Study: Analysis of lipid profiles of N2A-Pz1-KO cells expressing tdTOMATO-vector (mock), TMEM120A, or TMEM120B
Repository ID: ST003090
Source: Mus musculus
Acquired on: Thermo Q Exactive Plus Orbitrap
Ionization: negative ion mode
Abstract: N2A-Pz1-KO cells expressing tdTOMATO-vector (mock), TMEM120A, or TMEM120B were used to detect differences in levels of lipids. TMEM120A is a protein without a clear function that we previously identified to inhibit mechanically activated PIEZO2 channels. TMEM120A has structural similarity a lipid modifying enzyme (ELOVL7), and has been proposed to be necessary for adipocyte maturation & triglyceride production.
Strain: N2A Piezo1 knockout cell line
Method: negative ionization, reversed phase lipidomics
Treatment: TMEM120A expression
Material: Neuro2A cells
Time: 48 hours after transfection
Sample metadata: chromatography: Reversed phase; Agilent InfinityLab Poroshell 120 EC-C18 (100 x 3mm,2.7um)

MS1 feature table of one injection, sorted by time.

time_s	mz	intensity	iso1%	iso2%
697	341.2250	6.4e4	-	-
697	439.2375	6.4e4	-	-
697	415.2651	5.4e4	-	-
697	428.3237	4.9e4	-	-
697	832.4999	4.8e4	-	-
697	247.0974	4.3e4	-	-
698	425.2671	2.4e5	34	-
698	365.2581	1.6e5	-	-
698	466.3535	1.5e5	-	-
698	768.5419	8.6e4	51	-
698	281.1983	7.5e4	-	-
698	651.6041	6.5e4	-	-
698	281.3012	5.4e4	-	-
699	446.2578	3.1e5	-	-
699	339.2069	1.8e5	-	-
699	507.2699	1.5e5	-	-
699	810.2604	6.5e4	-	-
699	691.4915	5.3e4	-	-
699	404.9875	5.0e4	89	-
699	667.4888	2.8e5	45	-
699	281.0978	2.3e5	-	-
699	699.6154	2.2e5	49	-
699	465.0087	2.2e5	-	-
699	453.3350	2.0e5	23	22
699	609.2611	1.8e5	-	-
699	349.2357	1.5e5	-	-
699	345.2814	1.3e5	-	-
699	319.2221	9.2e4	-	-
699	431.2390	8.2e4	-	-
699	433.0449	7.5e4	-	-
699	372.3310	7.4e4	-	-
699	673.6000	6.9e4	-	-
699	480.3539	6.4e4	-	-
699	589.2733	6.1e4	-	-
699	356.2674	5.9e4	-	-
699	455.3487	5.1e4	-	-
699	869.5067	4.8e4	-	-
700	421.2432	1.9e5	20	-
700	318.2535	1.8e5	-	-
700	394.3168	1.1e5	-	-
